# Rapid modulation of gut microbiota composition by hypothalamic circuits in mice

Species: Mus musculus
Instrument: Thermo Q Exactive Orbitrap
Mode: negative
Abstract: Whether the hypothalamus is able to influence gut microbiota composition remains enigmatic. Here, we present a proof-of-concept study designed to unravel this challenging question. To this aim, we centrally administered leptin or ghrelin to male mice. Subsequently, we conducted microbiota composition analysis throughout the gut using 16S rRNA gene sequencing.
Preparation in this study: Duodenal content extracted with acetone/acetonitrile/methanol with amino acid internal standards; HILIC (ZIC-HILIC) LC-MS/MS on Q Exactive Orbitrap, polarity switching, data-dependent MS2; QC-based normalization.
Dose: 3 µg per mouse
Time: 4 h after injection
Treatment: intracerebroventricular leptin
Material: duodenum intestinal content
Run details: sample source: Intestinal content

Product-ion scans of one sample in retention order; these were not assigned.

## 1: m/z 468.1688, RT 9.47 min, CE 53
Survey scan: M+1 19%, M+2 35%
	88.0410:85
	91.9878:32
	91.9936:47
	113.0371:18
	432.1915:100

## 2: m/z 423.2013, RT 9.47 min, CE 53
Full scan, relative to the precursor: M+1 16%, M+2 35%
	88.0408:28
	91.9911:88
	115.0892:64
	200.1428:25
	387.2265:100
	395.9494:23

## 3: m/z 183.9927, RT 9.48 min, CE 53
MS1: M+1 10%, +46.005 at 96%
	57.9757:24
	68.9959:100
	69.9992:41
	91.9922:20
	113.9905:21

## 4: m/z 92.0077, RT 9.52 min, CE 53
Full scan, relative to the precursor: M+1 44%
	66.9131:100
	70.9331:91
	84.0202:86

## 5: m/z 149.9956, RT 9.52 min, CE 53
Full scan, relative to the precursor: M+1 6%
	54.9664:44
	106.0062:62
	121.0390:64
	146.8940:50
	149.9959:100

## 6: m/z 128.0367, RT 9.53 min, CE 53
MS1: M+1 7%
	61.9619:14
	86.9965:12
	91.9927:20
	110.9783:12
	128.0370:100

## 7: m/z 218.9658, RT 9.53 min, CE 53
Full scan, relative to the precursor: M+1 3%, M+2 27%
	54.0335:5
	68.9958:100
	91.9916:14
	112.9873:33
	154.9491:24
	170.2156:5
	173.1237:5
	182.9905:7
	196.2212:5

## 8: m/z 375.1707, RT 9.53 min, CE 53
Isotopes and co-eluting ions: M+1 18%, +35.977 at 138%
	74.0251:58
	189.8177:19
	266.1944:22
	291.8485:16
	375.1707:100

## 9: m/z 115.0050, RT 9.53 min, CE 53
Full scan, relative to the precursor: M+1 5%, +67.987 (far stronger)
	53.4057:80
	60.1169:71
	61.2980:71
	74.7589:80
	75.4347:76
	91.9923:100
	109.7762:79

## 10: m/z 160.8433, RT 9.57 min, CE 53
	83.0855:1
	91.9911:1
	128.0380:1
	160.8434:100

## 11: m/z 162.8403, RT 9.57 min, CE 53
	81.9688:1
	91.9905:1
	138.8338:1
	159.1678:1
	162.8405:100

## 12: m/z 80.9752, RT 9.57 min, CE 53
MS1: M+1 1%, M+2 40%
	58.0404:82
	63.5653:88
	66.9598:90
	76.5022:100

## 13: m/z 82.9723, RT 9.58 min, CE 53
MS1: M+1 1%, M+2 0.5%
	55.0338:12
	66.9593:100
	68.8867:14

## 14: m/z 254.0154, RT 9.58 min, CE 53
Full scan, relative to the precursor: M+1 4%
	61.9883:100
	91.9883:4
	91.9932:5

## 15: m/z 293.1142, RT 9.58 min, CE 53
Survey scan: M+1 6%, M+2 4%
	68.9965:48
	70.0522:39
	91.9917:100
	293.1159:76

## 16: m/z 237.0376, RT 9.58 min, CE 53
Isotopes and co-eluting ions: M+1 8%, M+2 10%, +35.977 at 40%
	58.9962:86
	172.1282:100
	197.1308:98
	213.8265:85

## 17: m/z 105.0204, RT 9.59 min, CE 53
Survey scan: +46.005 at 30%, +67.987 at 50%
	59.0138:62
	72.9935:41
	75.0090:35
	83.0368:17
	105.0206:100

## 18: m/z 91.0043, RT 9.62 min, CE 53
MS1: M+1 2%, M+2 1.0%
	50.1627:86
	54.1575:86
	56.7464:92
	62.6624:92
	68.7578:100

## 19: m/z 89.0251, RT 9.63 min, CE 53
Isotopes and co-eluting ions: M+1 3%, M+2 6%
	53.4870:2
	53.7733:2
	54.7588:2
	54.8600:2
	54.9491:2
	56.5014:2
	64.4341:2
	70.7701:2
	71.2116:2
	89.0251:100

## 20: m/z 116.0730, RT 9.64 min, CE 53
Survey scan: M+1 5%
	52.9472:11
	75.8847:12
	91.9933:12
	107.8968:12
	116.0734:100

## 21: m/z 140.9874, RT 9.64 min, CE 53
	56.7415:64
	66.1204:92
	83.5770:78
	91.2911:100
	133.0351:86

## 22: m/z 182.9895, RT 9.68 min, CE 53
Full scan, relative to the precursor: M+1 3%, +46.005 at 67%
	68.9959:100
	112.9872:24

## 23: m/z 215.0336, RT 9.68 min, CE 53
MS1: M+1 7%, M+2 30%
	60.9086:37
	91.9911:100
	168.8107:48
	195.0912:50

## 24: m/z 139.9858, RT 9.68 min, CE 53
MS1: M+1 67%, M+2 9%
	76.0229:8
	91.9899:18
	95.9355:100
	139.9857:50

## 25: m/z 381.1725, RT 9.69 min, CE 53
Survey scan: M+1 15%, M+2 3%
	57.8978:23
	69.0224:19
	74.0251:37
	87.0573:64
	129.1052:36
	186.1261:59
	228.1246:26
	304.7515:24
	343.2001:100

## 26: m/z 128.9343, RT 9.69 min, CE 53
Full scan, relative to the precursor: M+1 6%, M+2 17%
	77.0021:21
	84.9437:100
	91.9916:37
	120.9207:22

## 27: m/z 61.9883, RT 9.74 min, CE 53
	61.9883:100

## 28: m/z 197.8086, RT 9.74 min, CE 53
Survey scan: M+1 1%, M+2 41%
	80.1129:10
	91.9929:16
	160.8439:27
	162.8403:100
	197.8093:36

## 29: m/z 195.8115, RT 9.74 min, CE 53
	50.9210:8
	54.0028:8
	90.0323:10
	91.9894:17
	91.9942:12
	160.8435:100
	176.9636:10
	195.8118:15

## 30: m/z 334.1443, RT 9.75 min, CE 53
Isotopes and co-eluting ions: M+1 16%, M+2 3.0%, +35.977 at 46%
	58.9961:43
	74.0249:70
	85.9949:35
	91.0714:35
	91.9919:100
	111.0383:33
	334.1453:73

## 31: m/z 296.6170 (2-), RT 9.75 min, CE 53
	51.7000:6
	63.0265:9
	65.0528:8
	70.3635:7
	74.5996:9
	79.9578:83
	80.9657:100
	91.9927:19
	96.9612:35
	102.5541:9
	124.0091:14
	158.8177:8
	224.2407:9
	270.4872:10
	288.6078:9
	301.1322:9
	301.5971:9
	351.6968:10
	361.1310:10
	383.6306:9
	496.2784:12
	512.2709:77
	567.6804:9

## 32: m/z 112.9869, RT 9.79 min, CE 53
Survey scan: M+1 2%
	68.9958:100
	112.9868:5

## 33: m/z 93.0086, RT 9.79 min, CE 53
	53.9961:45
	56.9610:51
	65.0148:96
	93.0104:100

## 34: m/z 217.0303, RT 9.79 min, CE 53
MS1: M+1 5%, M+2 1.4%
	51.9006:12
	73.0411:22
	130.0884:100
	130.1150:16
	143.1201:23
	187.1105:65

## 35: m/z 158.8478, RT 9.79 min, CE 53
	73.4940:12
	82.8609:12
	91.9931:16
	158.8481:100

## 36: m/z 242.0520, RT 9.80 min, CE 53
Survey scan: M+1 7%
	61.9884:100

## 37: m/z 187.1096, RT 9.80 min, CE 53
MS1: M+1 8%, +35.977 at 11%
	60.9673:47
	68.9402:64
	88.0412:57
	91.9930:86
	135.1436:67
	187.1096:100

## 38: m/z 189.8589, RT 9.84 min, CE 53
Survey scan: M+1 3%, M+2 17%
	53.8483:9
	58.2350:8
	61.9884:100
	70.2104:10
	71.3154:8
	82.8475:9
	94.5432:9
	116.5092:10
	143.8665:68
	146.6610:10
	161.8772:38
	174.5185:10

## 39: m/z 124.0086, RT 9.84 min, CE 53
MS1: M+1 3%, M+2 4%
	79.9578:41
	80.9656:100
	91.9901:4
	124.0087:13

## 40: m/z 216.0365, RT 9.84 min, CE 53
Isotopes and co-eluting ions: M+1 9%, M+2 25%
	51.8658:57
	66.3714:56
	79.9579:91
	91.9920:100
	103.4864:67
	121.4540:81
	158.3329:97

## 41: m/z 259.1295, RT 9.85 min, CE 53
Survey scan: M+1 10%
	50.0408:33
	91.9911:100
	102.0572:43
	128.0365:62
	130.0889:77
	154.1250:52
	178.2299:40
	259.1298:73

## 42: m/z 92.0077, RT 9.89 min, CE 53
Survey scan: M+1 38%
	60.2215:79
	73.1369:99
	77.6144:100
	86.8735:96

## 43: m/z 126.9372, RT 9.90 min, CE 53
	55.0126:7
	82.9466:100
	91.9909:13

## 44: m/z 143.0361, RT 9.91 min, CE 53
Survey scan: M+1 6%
	59.4953:80
	84.9057:92
	99.9032:100
	112.2640:83
	131.2094:91
	136.7959:96

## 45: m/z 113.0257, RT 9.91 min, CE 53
	68.9958:100

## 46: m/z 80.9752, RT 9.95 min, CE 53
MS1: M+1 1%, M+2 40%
	50.8674:83
	51.0061:78
	61.7693:100
	63.3455:82
	67.5367:86
	76.4824:94

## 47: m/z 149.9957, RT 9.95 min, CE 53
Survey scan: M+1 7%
	59.5571:42
	61.5704:49
	77.3241:44
	149.9958:100

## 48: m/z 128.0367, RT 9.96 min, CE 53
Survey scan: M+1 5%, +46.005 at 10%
	50.9615:9
	57.4302:9
	69.2221:11
	72.2849:10
	81.2096:10
	91.9938:13
	128.0368:100

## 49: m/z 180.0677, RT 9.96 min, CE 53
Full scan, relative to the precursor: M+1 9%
	60.9686:48
	91.9883:46
	91.9933:58
	120.0557:100
	156.9525:53
	164.0452:89

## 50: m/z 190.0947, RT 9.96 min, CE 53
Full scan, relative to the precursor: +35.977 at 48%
	59.0648:24
	91.9926:100
	99.0557:46
	172.0726:37
	190.0953:87

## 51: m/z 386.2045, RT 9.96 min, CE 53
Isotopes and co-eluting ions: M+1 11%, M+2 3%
	88.0412:14
	116.0734:24
	129.1047:50
	228.1721:36
	330.3821:15
	386.2069:100
